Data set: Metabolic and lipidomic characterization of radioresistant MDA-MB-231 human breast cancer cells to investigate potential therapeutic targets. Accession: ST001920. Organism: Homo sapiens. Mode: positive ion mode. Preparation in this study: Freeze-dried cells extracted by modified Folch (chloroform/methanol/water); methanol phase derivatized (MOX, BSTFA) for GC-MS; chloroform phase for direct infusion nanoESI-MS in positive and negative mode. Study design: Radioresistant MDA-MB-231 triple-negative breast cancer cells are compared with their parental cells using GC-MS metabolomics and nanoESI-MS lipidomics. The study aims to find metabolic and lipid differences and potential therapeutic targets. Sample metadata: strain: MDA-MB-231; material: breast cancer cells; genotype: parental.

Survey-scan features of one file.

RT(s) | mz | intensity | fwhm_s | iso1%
61 | 508.6 | 2.5e4 | 4 | -
61 | 1036.2 | 2.3e4 | 7 | -
61 | 896.7 | 2.2e4 | 13 | -
61 | 1040.7 | 1.9e4 | 9 | -
61 | 831.4 | 1.7e4 | 1 | -
61 | 944.3 | 1.7e4 | 2 | -
61 | 734.7 | 3.3e4 | 1 | -
61 | 805.0 | 2.9e4 | 10 | 71
61 | 822.9 | 2.4e4 | 7 | -
61 | 783.9 | 2.1e4 | 2 | -
61 | 747.6 | 2.1e4 | 5 | -
61 | 677.1 | 1.9e4 | 6 | -
61 | 504.6 | 1.8e4 | 7 | -
61 | 585.2 | 3.0e4 | 3 | -
61 | 1037.5 | 2.3e4 | 4 | -
61 | 842.6 | 2.2e4 | 2 | -
61 | 721.1 | 2.0e4 | 4 | -
61 | 533.1 | 1.9e4 | 2 | -
61 | 895.7 | 2.7e4 | 9 | -
61 | 985.1 | 2.3e4 | 3 | -
61 | 1008.5 | 2.2e4 | 6 | -
61 | 1037.5 | 2.1e4 | 5 | -
61 | 684.1 | 2.1e4 | 7 | -
61 | 626.3 | 1.9e4 | 1 | -
62 | 576.6 | 2.8e4 | 11 | -
62 | 578.0 | 2.3e4 | 3 | -
62 | 793.5 | 1.8e4 | 6 | -
62 | 564.1 | 2.7e4 | 6 | -
62 | 577.6 | 2.7e4 | 12 | -
62 | 811.7 | 2.6e4 | 4 | -
62 | 1044.6 | 2.0e4 | 6 | -
62 | 783.1 | 1.8e4 | 3 | -
62 | 795.4 | 1.8e4 | 2 | -
62 | 641.7 | 1.8e4 | 4 | -
62 | 628.3 | 1.7e4 | 2 | -
62 | 1014.3 | 2.9e4 | 4 | -
62 | 595.9 | 2.3e4 | 8 | -
62 | 811.5 | 2.2e4 | 7 | -
62 | 944.0 | 2.0e4 | 8 | -
62 | 1035.0 | 2.4e4 | 5 | -
62 | 576.5 | 2.2e4 | 7 | -
62 | 704.5 | 2.2e4 | 3 | -
62 | 1155.8 | 2.1e4 | 1 | -
62 | 627.2 | 2.1e4 | 4 | -
62 | 561.1 | 2.0e4 | 5 | -
62 | 833.3 | 1.9e4 | 1 | -
62 | 1083.6 | 1.7e4 | 2 | -
62 | 768.5 | 2.7e4 | 4 | -
62 | 734.2 | 2.3e4 | 1 | -
62 | 985.6 | 2.2e4 | 3 | -
62 | 616.7 | 2.2e4 | 4 | -
62 | 532.2 | 3.4e4 | 3 | 44
62 | 776.2 | 1.9e4 | 21 | -
62 | 824.6 | 1.8e4 | 3 | -
62 | 836.3 | 1.8e4 | 5 | -
62 | 748.5 | 2.3e4 | 7 | -
62 | 722.4 | 2.2e4 | 3 | -
62 | 616.0 | 2.0e4 | 2 | -
62 | 770.4 | 1.8e4 | 7 | -
62 | 633.1 | 1.8e4 | 4 | -
62 | 774.8 | 2.4e4 | 8 | -
62 | 797.2 | 2.3e4 | 9 | -
62 | 609.2 | 1.9e4 | 1 | -
62 | 1042.0 | 1.8e4 | 5 | 93
63 | 721.4 | 2.6e4 | 3 | -
63 | 720.0 | 2.4e4 | 1 | -
63 | 1037.4 | 2.2e4 | 15 | -
63 | 599.3 | 2.0e4 | 3 | -
63 | 1072.6 | 1.9e4 | 7 | -
63 | 744.4 | 1.9e4 | 4 | -
63 | 610.0 | 3.0e4 | 6 | -
63 | 598.1 | 2.1e4 | 5 | -
63 | 1039.8 | 1.8e4 | 2 | -
63 | 1056.2 | 1.7e4 | 2 | -
63 | 608.7 | 3.5e4 | 8 | -
63 | 812.3 | 2.3e4 | 7 | -
63 | 1034.7 | 1.8e4 | 1 | -
63 | 625.2 | 1.8e4 | 6 | -
63 | 782.7 | 3.5e4 | 3 | -
63 | 814.5 | 2.2e4 | 2 | -
63 | 531.8 | 2.1e4 | 1 | -
63 | 894.7 | 1.7e4 | 4 | -
63 | 1061.5 | 1.7e4 | 3 | -
63 | 578.8 | 3.8e4 | 19 | -
63 | 610.2 | 2.6e4 | 7 | -
63 | 1041.1 | 2.0e4 | 3 | -
63 | 799.2 | 2.0e4 | 4 | -
63 | 600.9 | 2.0e4 | 4 | -
63 | 794.3 | 1.8e4 | 1 | -
63 | 805.3 | 2.7e4 | 6 | -
63 | 1071.7 | 2.1e4 | 2 | 69
63 | 522.7 | 1.9e4 | 14 | -
63 | 733.8 | 2.7e4 | 3 | -
63 | 564.1 | 2.7e4 | 9 | -
63 | 612.0 | 2.2e4 | 9 | -
63 | 796.9 | 1.9e4 | 1 | -
63 | 828.8 | 1.8e4 | 7 | 54
63 | 812.0 | 1.7e4 | 6 | -
63 | 808.6 | 2.8e4 | 6 | -
63 | 817.6 | 2.4e4 | 3 | -
63 | 813.4 | 2.0e4 | 5 | -
63 | 986.5 | 2.0e4 | 7 | -
63 | 945.0 | 1.8e4 | 21 | -
64 | 785.6 | 3.7e4 | 8 | -
64 | 1008.8 | 2.7e4 | 3 | -
64 | 732.0 | 2.0e4 | 1 | -
64 | 785.8 | 3.6e4 | 1 | -
64 | 611.1 | 3.4e4 | 5 | 43
64 | 1037.1 | 2.4e4 | 8 | -
64 | 1072.1 | 2.3e4 | 3 | -
64 | 633.3 | 1.9e4 | 3 | -
64 | 1063.6 | 1.8e4 | 2 | -
64 | 842.5 | 1.7e4 | 1 | -
64 | 800.3 | 3.5e4 | 3 | -
64 | 820.7 | 3.5e4 | 4 | -
64 | 911.5 | 2.1e4 | 1 | -
64 | 615.2 | 2.1e4 | 1 | -
64 | 796.1 | 2.0e4 | 1 | -
64 | 680.1 | 1.8e4 | 6 | -
64 | 720.2 | 3.7e4 | 2 | 67
64 | 816.8 | 3.0e4 | 11 | -
64 | 825.0 | 2.6e4 | 10 | 62
64 | 790.4 | 2.3e4 | 9 | -
64 | 1033.6 | 2.2e4 | 7 | -
64 | 1035.8 | 2.1e4 | 3 | -
64 | 797.6 | 2.0e4 | 2 | -
64 | 1040.7 | 1.9e4 | 1 | -
64 | 730.5 | 1.8e4 | 5 | -
64 | 624.9 | 1.8e4 | 3 | -
64 | 614.6 | 1.7e4 | 1 | -
64 | 783.6 | 2.7e4 | 11 | -
64 | 794.5 | 2.5e4 | 7 | -
64 | 523.2 | 1.7e4 | 3 | -
64 | 706.5 | 2.7e4 | 9 | -
64 | 795.5 | 2.5e4 | 6 | -
64 | 832.9 | 2.3e4 | 14 | -
64 | 782.6 | 3.1e4 | 1 | -
64 | 609.0 | 2.8e4 | 12 | -
64 | 830.5 | 2.2e4 | 2 | -
64 | 772.6 | 2.1e4 | 4 | -
64 | 897.1 | 1.9e4 | 2 | -
64 | 562.5 | 1.9e4 | 2 | -
64 | 598.1 | 1.7e4 | 1 | -
64 | 1038.3 | 3.5e4 | 1 | -
64 | 684.1 | 2.1e4 | 4 | -
64 | 1168.0 | 1.9e4 | 3 | -
64 | 607.6 | 1.7e4 | 7 | -
65 | 985.5 | 2.1e4 | 1 | -
65 | 798.8 | 2.0e4 | 2 | -
65 | 593.4 | 1.8e4 | 3 | -
65 | 1087.7 | 1.7e4 | 4 | -
65 | 640.2 | 1.7e4 | 4 | -
65 | 820.1 | 3.6e4 | 10 | 53
65 | 804.6 | 3.4e4 | 3 | -
65 | 594.1 | 2.3e4 | 5 | -
65 | 834.5 | 2.3e4 | 6 | 77
65 | 815.4 | 2.3e4 | 3 | -
65 | 641.2 | 2.2e4 | 7 | -
65 | 616.8 | 2.1e4 | 1 | -
65 | 812.7 | 2.0e4 | 6 | -
65 | 832.5 | 2.0e4 | 6 | -
65 | 1070.7 | 1.8e4 | 1 | -
65 | 1070.9 | 1.8e4 | 2 | -
65 | 1057.7 | 1.7e4 | 4 | -
65 | 816.9 | 3.0e4 | 17 | -
65 | 814.8 | 2.5e4 | 5 | -
65 | 799.9 | 2.4e4 | 3 | -
65 | 504.6 | 2.2e4 | 4 | -
65 | 596.1 | 2.2e4 | 9 | -
65 | 769.4 | 2.2e4 | 4 | -
65 | 703.4 | 2.1e4 | 7 | -
65 | 1038.6 | 1.9e4 | 6 | -
65 | 747.2 | 3.6e4 | 1 | -
65 | 585.1 | 2.9e4 | 4 | -
65 | 734.0 | 2.5e4 | 1 | -
65 | 537.2 | 2.5e4 | 8 | -
65 | 1038.0 | 2.2e4 | 3 | -
65 | 747.6 | 2.0e4 | 2 | -
65 | 1055.7 | 1.9e4 | 3 | 68
65 | 1088.1 | 2.6e4 | 2 | -
65 | 593.9 | 2.1e4 | 1 | -
65 | 770.6 | 2.0e4 | 2 | -
65 | 706.8 | 1.9e4 | 1 | -
65 | 944.2 | 1.9e4 | 6 | -
65 | 614.9 | 1.8e4 | 2 | -
65 | 985.3 | 2.6e4 | 6 | -
65 | 706.2 | 2.2e4 | 3 | -
65 | 1033.7 | 2.0e4 | 10 | -
65 | 599.6 | 1.7e4 | 2 | -
65 | 532.3 | 2.6e4 | 1 | -
65 | 595.9 | 2.1e4 | 8 | -
65 | 613.3 | 1.9e4 | 5 | -
65 | 1071.3 | 1.9e4 | 2 | -
65 | 835.9 | 1.7e4 | 11 | -
65 | 610.7 | 2.6e4 | 3 | -
65 | 809.5 | 2.3e4 | 6 | -
65 | 1168.3 | 2.2e4 | 4 | 92
65 | 719.7 | 1.7e4 | 3 | -
66 | 896.0 | 2.6e4 | 2 | 64
66 | 834.4 | 2.5e4 | 5 | -
